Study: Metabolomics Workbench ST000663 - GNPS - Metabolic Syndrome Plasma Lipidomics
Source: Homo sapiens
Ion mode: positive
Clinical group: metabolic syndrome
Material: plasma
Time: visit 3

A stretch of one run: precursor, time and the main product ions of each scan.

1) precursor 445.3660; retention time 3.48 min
103.1308 | 22
139.0749 | 104
177.0920 | 132
237.1663 | 221
428.2708 | 137
445.3633 | 1000

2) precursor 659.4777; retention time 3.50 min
219.1741 | 14
221.1394 | 29
294.9792 | 67
490.2660 | 65
570.3875 | 47
583.4145 | 47
597.2126 | 119
599.3995 | 72
599.4634 | 239
623.4447 | 49
650.9775 | 100
659.4836 | 1000

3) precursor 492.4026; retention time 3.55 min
60.0834 | 48
60.0926 | 21
102.1282 | 1000
175.1116 | 29
206.0857 | 31
251.0422 | 135
251.0513 | 93
307.0991 | 47
307.1153 | 199
325.2143 | 136
363.1700 | 621
369.0127 | 52
411.0998 | 51
419.2362 | 424
464.9381 | 47
475.2024 | 94
475.2942 | 855
475.3362 | 24
492.4006 | 313

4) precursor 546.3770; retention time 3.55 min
57.0768 | 36
119.0821 | 39
119.0912 | 26
120.0873 | 75
133.0649 | 303
133.1032 | 42
134.0659 | 28
134.1068 | 56
135.0909 | 28
169.9885 | 47
177.0913 | 1000
291.2274 | 82
323.2256 | 79
427.3077 | 236
475.3732 | 105
487.2853 | 80
511.4251 | 109
528.1208 | 110
529.3675 | 231

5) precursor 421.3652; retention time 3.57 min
198.9619 | 211
214.9477 | 686
233.2218 | 57
257.0030 | 841
275.0066 | 497
300.9891 | 325
319.0139 | 67
386.3478 | 295
403.3516 | 790
404.3404 | 75
421.3589 | 1000

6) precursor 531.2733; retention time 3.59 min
91.0552 | 20
105.0682 | 17
119.0856 | 614
133.0643 | 135
133.0781 | 21
229.1231 | 37
235.1543 | 101
243.0978 | 38
261.1135 | 26
263.1271 | 33
307.1198 | 156
397.1978 | 127
411.1747 | 62
531.2734 | 1000

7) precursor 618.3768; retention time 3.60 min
60.0680 | 12
88.1125 | 233
618.3755 | 1000

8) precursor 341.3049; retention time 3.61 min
67.0573 | 44
71.0895 | 121
98.9768 | 54
152.0656 | 44
165.0729 | 69
228.0906 | 82
229.0416 | 82
247.0475 | 113
251.0470 | 171
285.2736 | 30
299.0678 | 125
314.9436 | 96
323.2255 | 146
324.2090 | 65
341.3018 | 1000

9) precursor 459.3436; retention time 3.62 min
256.9591 | 71
338.9674 | 368
399.2923 | 222
459.3413 | 1000

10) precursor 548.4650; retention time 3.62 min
119.0853 | 240
133.0654 | 98
235.1487 | 20
243.1016 | 23
263.1286 | 38
279.2305 | 32
307.1125 | 36
397.1992 | 116
411.1802 | 62
531.2703 | 1000
531.4371 | 59
548.4714 | 51

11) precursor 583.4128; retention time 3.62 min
125.0983 | 28
135.1212 | 12
137.0921 | 12
145.1011 | 66
169.1027 | 13
215.1361 | 29
219.1708 | 59
225.1649 | 45
227.1367 | 15
291.2063 | 17
330.9705 | 36
415.2909 | 61
565.3913 | 166
583.4145 | 1000

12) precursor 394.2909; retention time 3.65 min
57.0710 | 21
85.0665 | 26
89.0588 | 70
149.0244 | 833
150.0252 | 1000
150.8056 | 34
151.0260 | 669
151.0427 | 102
167.0352 | 119
169.0349 | 384
195.1222 | 502
377.2752 | 215
377.3263 | 645
377.3484 | 108

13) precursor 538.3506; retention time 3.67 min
104.1078 | 443
119.0845 | 678
135.0799 | 54
166.0645 | 103
177.0897 | 374
184.0760 | 73
193.1582 | 74
219.1061 | 79
235.1744 | 123
237.1839 | 82
253.1823 | 649
281.0546 | 90
283.0456 | 180
343.0134 | 149
372.0907 | 52
385.2314 | 52
387.2630 | 1000
478.2986 | 234
479.1299 | 176
505.1022 | 901
521.3074 | 488
538.3506 | 527

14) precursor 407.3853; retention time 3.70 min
57.0735 | 26
149.0250 | 222
151.1288 | 85
151.1344 | 106
165.1253 | 67
167.0359 | 45
223.0681 | 129
224.0543 | 207
349.3059 | 65
365.3197 | 132
366.3271 | 1000
371.3613 | 100
389.3665 | 501
390.0802 | 34
390.3102 | 68

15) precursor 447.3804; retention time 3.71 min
57.0719 | 14
83.0503 | 5
156.1387 | 30
181.0230 | 70
184.0804 | 62
239.1810 | 19
249.2766 | 9
387.2269 | 24
387.3095 | 67
401.3647 | 24
429.0887 | 12
429.1077 | 25
429.3094 | 62
429.3810 | 37
430.3407 | 83
447.3770 | 1000

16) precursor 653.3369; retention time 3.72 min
181.0262 | 35
235.1471 | 21
329.0964 | 121
352.9972 | 60
369.1831 | 214
385.1592 | 29
409.0647 | 130
447.1921 | 33
485.0932 | 51
531.2025 | 30
541.1507 | 455
555.2486 | 47
580.2771 | 24
593.2216 | 36
597.2169 | 1000
636.3228 | 49
636.3466 | 39
651.1962 | 34

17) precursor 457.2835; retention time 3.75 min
323.2269 | 1000
341.2358 | 388
397.2711 | 266
457.2814 | 497

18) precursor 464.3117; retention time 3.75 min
119.0862 | 66
181.0259 | 339
223.0616 | 91
237.1567 | 70
237.1806 | 70
249.1832 | 24
423.3081 | 31
429.0874 | 216
441.3396 | 192
447.2797 | 1000
464.3142 | 192

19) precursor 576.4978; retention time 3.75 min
67.0562 | 44
95.0884 | 68
119.0887 | 44
137.1366 | 42
147.1195 | 38
173.1283 | 53
243.2091 | 49
261.2174 | 36
265.2187 | 66
279.2325 | 607
291.2339 | 54
305.2442 | 35
331.2837 | 33
397.3542 | 36
412.9579 | 36
516.3211 | 138
523.4449 | 31
541.4600 | 145
559.2849 | 53
559.3898 | 64
559.4681 | 1000
576.4930 | 884

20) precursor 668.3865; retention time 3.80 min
119.0853 | 25
235.1508 | 59
237.1611 | 107
353.1869 | 156
415.2134 | 58
539.2266 | 99
595.2802 | 65
595.2997 | 105
651.3576 | 1000

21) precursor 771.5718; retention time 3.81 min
301.1477 | 24
381.2921 | 37
413.2221 | 23
413.2663 | 1000
667.3256 | 23
711.3150 | 29
711.3958 | 35
754.5255 | 36

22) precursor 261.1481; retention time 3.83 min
54.9909 | 52
71.9578 | 40
98.9768 | 1000
99.9770 | 508
139.9986 | 93
140.0080 | 120
140.9905 | 111
141.0056 | 571
158.9958 | 345
159.0345 | 99
159.9659 | 119
160.0019 | 297
160.0365 | 238
178.0087 | 167
200.0562 | 133
200.9264 | 100
220.0542 | 35

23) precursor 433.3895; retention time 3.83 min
71.0901 | 331
81.0726 | 265
119.0934 | 107
120.0889 | 107
271.9420 | 323
415.3630 | 599
416.2033 | 600
416.2335 | 400
416.2512 | 1000

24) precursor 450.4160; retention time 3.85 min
57.0736 | 35
59.0627 | 1000
60.0576 | 40
60.0666 | 44
60.0723 | 40
60.0838 | 37
89.0608 | 41
149.0197 | 61
151.0974 | 164
207.0304 | 50
266.9987 | 98
281.0495 | 118
317.2479 | 42
341.0503 | 410
343.0760 | 43
347.3165 | 529
391.2919 | 46
397.3524 | 58
415.3545 | 614
432.3923 | 73
433.1542 | 43
433.3766 | 383

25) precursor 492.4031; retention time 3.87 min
60.0828 | 22
100.1113 | 21
102.1281 | 1000
251.0477 | 165
307.1063 | 225
325.2123 | 95
363.1716 | 485
419.2121 | 24
419.2291 | 115
419.2474 | 71
475.2976 | 513
475.3716 | 23
492.4061 | 202

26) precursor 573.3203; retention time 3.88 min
111.0577 | 9
119.0854 | 110
121.1033 | 9
128.0526 | 19
133.0644 | 20
133.1040 | 93
135.0793 | 10
161.1315 | 409
195.0343 | 18
263.1318 | 95
295.2232 | 44
305.1788 | 45
307.1263 | 95
397.2036 | 34
404.8957 | 35
411.1904 | 44
439.2505 | 90
513.1772 | 10
555.3820 | 30
573.3158 | 1000

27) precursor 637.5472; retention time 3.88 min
59.0678 | 135
143.1122 | 57
184.0721 | 43
219.1738 | 276
337.0266 | 205
525.1799 | 146
550.4058 | 150
577.3370 | 38
581.2469 | 1000
619.3865 | 119
620.5198 | 79

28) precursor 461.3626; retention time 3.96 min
69.0884 | 81
153.0547 | 61
235.1362 | 150
235.1568 | 225
314.9696 | 174
417.3317 | 400
461.3591 | 1000

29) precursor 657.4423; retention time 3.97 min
317.1780 | 163
319.1924 | 93
335.1874 | 35
337.2052 | 21
597.4178 | 1000
615.4285 | 87
619.4037 | 21
657.4380 | 65

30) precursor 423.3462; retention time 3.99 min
57.0686 | 28
67.0643 | 10
81.0740 | 11
113.1311 | 39
125.0629 | 155
149.0202 | 53
149.1301 | 30
165.0925 | 48
172.9483 | 65
214.9904 | 124
233.0011 | 141
259.0119 | 60
283.3461 | 21
346.0222 | 92
405.3589 | 187
423.3427 | 1000

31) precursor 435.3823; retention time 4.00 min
120.0860 | 33
165.0265 | 173
183.0397 | 81
184.0767 | 61
228.9977 | 476
400.3224 | 120
417.2801 | 245
417.3384 | 184
417.3756 | 424
418.3460 | 61
435.3777 | 1000

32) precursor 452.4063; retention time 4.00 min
59.0627 | 44
93.0716 | 22
107.0858 | 23
119.0875 | 37
149.0198 | 28
177.1609 | 30
184.0761 | 62
239.1399 | 88
267.0435 | 56
337.2694 | 94
399.3474 | 23
417.3678 | 1000
435.3830 | 641

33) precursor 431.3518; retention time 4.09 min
110.1006 | 50
142.0751 | 114
156.1416 | 90
157.1436 | 90
165.0602 | 31
167.0724 | 367
174.1537 | 332
175.1462 | 95
175.1541 | 32
189.0940 | 132
203.1142 | 68
297.2857 | 393
298.2878 | 1000
413.3416 | 146

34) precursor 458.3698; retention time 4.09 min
57.0737 | 60
88.1198 | 111
155.0405 | 442
173.0345 | 155
217.1176 | 116
353.3295 | 296
398.2906 | 550
398.3074 | 354
423.3198 | 243
440.3572 | 165
441.3188 | 248
441.3425 | 497
458.3738 | 1000

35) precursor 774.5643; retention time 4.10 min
184.0724 | 334
383.3251 | 19
384.3357 | 32
427.3540 | 23
444.3791 | 25
462.3904 | 148
670.3401 | 32
688.4031 | 30
714.2941 | 29
756.5504 | 922
774.5548 | 1000

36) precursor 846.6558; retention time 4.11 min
149.0231 | 132
184.0739 | 310
279.1621 | 82
315.3080 | 52
333.3123 | 121
351.3244 | 281
391.2834 | 799
397.2923 | 59
429.3737 | 61
439.2680 | 108
439.3380 | 739
439.3926 | 82
456.3724 | 821
594.3720 | 126
664.2168 | 76
724.2870 | 59
786.3060 | 62
786.4880 | 62
802.4496 | 83
810.4895 | 84
828.5475 | 1000
846.6462 | 661

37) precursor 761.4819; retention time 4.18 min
179.1056 | 46
203.1423 | 20
219.1740 | 927
688.3944 | 35
744.4523 | 110
761.4799 | 1000

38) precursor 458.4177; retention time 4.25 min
88.1130 | 1000
155.0359 | 46
173.0399 | 49
269.9686 | 182
398.2849 | 554
398.2957 | 222
398.3042 | 369
416.3145 | 302
441.3232 | 389
441.3899 | 233
458.4120 | 595

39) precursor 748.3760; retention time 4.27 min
164.1131 | 30
177.1230 | 9
219.1727 | 161
220.1764 | 133
221.1791 | 59
222.1897 | 10
238.0197 | 34
284.0709 | 17
322.1157 | 12
341.0973 | 6
378.1812 | 78
391.2713 | 13
391.2853 | 20
478.2590 | 7
542.2037 | 298
688.3329 | 35
748.3661 | 1000

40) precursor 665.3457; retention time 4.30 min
119.0858 | 183
131.0847 | 31
133.0634 | 145
173.1524 | 45
184.0699 | 25
235.1368 | 28
235.1516 | 74
237.1623 | 386
243.0979 | 26
279.1169 | 109
307.1141 | 84
411.1794 | 115
429.1990 | 73
441.1916 | 122
443.1566 | 27
531.2785 | 101
531.2938 | 20
545.2479 | 92
587.2084 | 41
605.4395 | 21
623.4664 | 21
665.3486 | 1000

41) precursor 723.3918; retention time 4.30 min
59.0641 | 147
117.0892 | 17
173.1546 | 99
184.0693 | 25
657.2996 | 48
723.4017 | 1000

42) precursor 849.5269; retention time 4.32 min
161.0865 | 47
163.1131 | 42
184.0746 | 98
219.1712 | 129
251.1696 | 22
429.3788 | 29
501.3358 | 42
608.2604 | 416
664.2880 | 21
664.3234 | 216
702.3865 | 49
720.3826 | 190
735.4235 | 63
753.3593 | 26
758.4113 | 64
789.4547 | 26
789.5122 | 39
811.3710 | 53
814.4876 | 40
831.5784 | 148
832.4232 | 94
849.5373 | 1000

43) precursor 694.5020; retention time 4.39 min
184.0776 | 256
579.5352 | 1000
590.3466 | 43
677.4205 | 31
694.4944 | 755

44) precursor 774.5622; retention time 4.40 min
184.0732 | 257
756.5514 | 761
774.5579 | 1000

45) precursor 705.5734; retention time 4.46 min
125.0007 | 32
184.0729 | 1000
201.1660 | 32
314.2913 | 31
315.1669 | 38
321.2516 | 30
339.2658 | 128
393.2966 | 29
414.2993 | 748
433.3060 | 45
451.3305 | 155
465.3423 | 69
583.3276 | 28
585.2397 | 42
643.2792 | 30
645.3979 | 99
645.4290 | 94
645.4917 | 30
670.4902 | 28
670.5353 | 205
687.4709 | 38
687.5385 | 164

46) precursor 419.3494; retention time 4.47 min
57.0723 | 91
71.0885 | 120
79.0564 | 22
81.0687 | 11
97.0672 | 25
125.0543 | 14
139.0455 | 15
149.0206 | 275
153.0531 | 15
154.9288 | 16
167.0699 | 49
252.2415 | 80
256.9989 | 20
275.1631 | 83
305.2725 | 44
377.3503 | 24
401.2227 | 25
402.2453 | 234
419.3551 | 1000

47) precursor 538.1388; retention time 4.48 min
190.9996 | 23
207.0323 | 438
209.0130 | 97
223.0630 | 1000
225.0423 | 217
281.0513 | 973
297.0822 | 145
299.0613 | 351
299.0898 | 26
415.0464 | 51
503.1193 | 34
521.1183 | 446
521.1560 | 35
538.1335 | 174

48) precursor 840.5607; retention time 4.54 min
59.0626 | 14
184.0743 | 124
449.3398 | 23
450.3456 | 27
485.3582 | 7
656.4944 | 10
657.4854 | 32
657.5065 | 43
735.3926 | 8
766.4437 | 23
778.4376 | 15
778.5105 | 11
780.4167 | 9
781.4896 | 101
781.5464 | 9
794.5186 | 11
804.5351 | 9
806.5519 | 15
822.4598 | 11
822.4902 | 7
822.5640 | 141
840.5731 | 1000

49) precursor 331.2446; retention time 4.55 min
83.0890 | 137
91.0556 | 533
92.0566 | 464
98.9821 | 37
98.9947 | 37
113.0969 | 200
114.1025 | 40
149.0229 | 810
150.0271 | 1000
166.1286 | 97
205.0897 | 108
206.0932 | 647
222.7894 | 112
222.8947 | 224
227.1734 | 283
295.2271 | 258
313.2685 | 266
314.1458 | 899

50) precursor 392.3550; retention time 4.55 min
57.0725 | 27
71.0878 | 36
121.0295 | 25
149.0231 | 1000
150.0261 | 510
167.0338 | 124
168.0369 | 51
262.1501 | 21
279.1593 | 43
280.1605 | 36
392.3525 | 43

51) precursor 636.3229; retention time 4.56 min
223.0528 | 32
279.1146 | 64
356.2414 | 36
451.1080 | 109
507.1688 | 390
563.2324 | 335
619.2900 | 1000

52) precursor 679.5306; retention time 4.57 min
59.0639 | 30
291.2660 | 24
337.2075 | 34
341.0945 | 9
345.2423 | 35
447.3144 | 20
466.4604 | 94
496.4626 | 266
601.4481 | 23
618.4538 | 46
619.3421 | 46
619.3872 | 35
619.4231 | 143
619.4516 | 143
620.4587 | 302
620.4999 | 12
662.4231 | 12
679.5342 | 1000

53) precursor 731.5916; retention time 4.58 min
184.0726 | 31
273.1229 | 27
301.1176 | 69
414.2984 | 112
590.4894 | 23
696.5612 | 46
713.4884 | 1000
714.4867 | 24

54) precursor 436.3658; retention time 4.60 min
71.0885 | 106
149.0225 | 1000
153.0524 | 218
167.0343 | 185
221.1203 | 106
222.1646 | 107
240.1338 | 111
278.1865 | 95
279.1535 | 132
295.1900 | 98
296.1947 | 308
320.2278 | 205
324.2191 | 103
334.2832 | 105
351.1841 | 107
376.2882 | 111
380.2959 | 279
391.2784 | 486
406.2621 | 144
419.1691 | 352
419.3087 | 264
419.3244 | 190

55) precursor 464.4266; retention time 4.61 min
71.0868 | 36
74.0991 | 137
153.0523 | 70
166.9905 | 37
167.0735 | 55
180.9958 | 67
181.0517 | 259
182.9734 | 53
205.0871 | 87
205.1285 | 41
371.0977 | 41
391.2799 | 42
404.3544 | 136
429.2463 | 1000
429.3301 | 118
429.3652 | 59
430.3396 | 59
446.3548 | 45
446.3725 | 94
447.3456 | 551
447.4059 | 317
464.4217 | 61

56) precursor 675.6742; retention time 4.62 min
124.9992 | 28
184.0734 | 1000
185.0762 | 306
186.0780 | 119
338.3456 | 168
597.4187 | 20
615.2802 | 21
615.4220 | 34
615.4489 | 69
615.4587 | 34
639.4282 | 58
658.4610 | 59
675.6737 | 38

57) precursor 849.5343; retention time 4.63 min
184.0721 | 66
217.1592 | 16
219.1753 | 163
490.4692 | 60
524.2843 | 25
534.1934 | 50
655.4279 | 42
742.4531 | 15
758.4553 | 15
786.5280 | 76
805.4535 | 46
814.4969 | 31
831.5606 | 104
832.5521 | 141
849.5385 | 1000

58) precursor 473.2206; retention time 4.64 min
147.0196 | 100
147.1160 | 40
165.0327 | 28
210.9893 | 22
225.0634 | 23
229.0025 | 47
279.1116 | 22
305.0334 | 51
335.1770 | 33
361.0956 | 123
417.1580 | 1000
473.2218 | 306

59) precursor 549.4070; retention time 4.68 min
89.0583 | 29
121.1006 | 152
144.1001 | 55
151.1092 | 57
173.1386 | 61
185.1332 | 84
197.1299 | 22
223.0028 | 115
283.2025 | 104
305.2244 | 27
317.1076 | 233
335.1157 | 296
377.1315 | 120
403.3044 | 124
411.3066 | 94
427.3019 | 207
469.3753 | 33
489.2478 | 820
489.2913 | 153
493.4370 | 34
507.2593 | 399
549.4067 | 1000

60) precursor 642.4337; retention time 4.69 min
119.0850 | 270
271.2020 | 54
279.1186 | 50
335.1726 | 55
338.1886 | 40
357.2610 | 41
453.1269 | 154
456.1345 | 70
491.3224 | 97
509.1855 | 320
512.1901 | 219
513.1888 | 124
565.2344 | 78
568.2513 | 39
569.2579 | 104
621.2925 | 41
621.3128 | 248
624.3292 | 109
625.3196 | 670
625.3602 | 41
625.4058 | 1000
642.4282 | 530

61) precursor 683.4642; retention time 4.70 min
59.0708 | 73
86.1012 | 37
146.9844 | 37
280.1163 | 67
309.2768 | 71
335.1795 | 37
336.1794 | 74
413.2740 | 41
454.1241 | 64
500.4196 | 175
500.4384 | 418
510.1847 | 91
511.1881 | 256
566.2450 | 132
567.2509 | 92
567.2660 | 72
622.3087 | 451
623.2958 | 260
623.3163 | 1000
623.4410 | 351
624.4387 | 966
666.3584 | 52

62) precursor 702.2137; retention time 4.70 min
73.0491 | 49
184.0672 | 78
184.0737 | 58
207.0294 | 93
223.0666 | 319
225.0455 | 43
266.9927 | 235
281.0516 | 337
297.0843 | 87
299.0506 | 224
341.0111 | 318
355.0666 | 827
355.0935 | 211
371.1024 | 1000
429.0751 | 60
429.0885 | 208
429.1093 | 134
445.1257 | 455
643.2513 | 36
643.2853 | 73
644.2826 | 365
667.1638 | 297

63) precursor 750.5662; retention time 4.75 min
129.1022 | 47
130.0921 | 35
130.1591 | 199
184.0733 | 354
621.2865 | 45
622.3210 | 39
643.3169 | 20
644.2921 | 213
644.3110 | 33
644.3339 | 20
690.3721 | 20
690.4093 | 102
690.4361 | 31
698.2458 | 31
698.2737 | 20
698.2999 | 20
713.2428 | 31
715.2551 | 21
720.2661 | 42
720.2968 | 59
733.5141 | 87
750.5554 | 1000
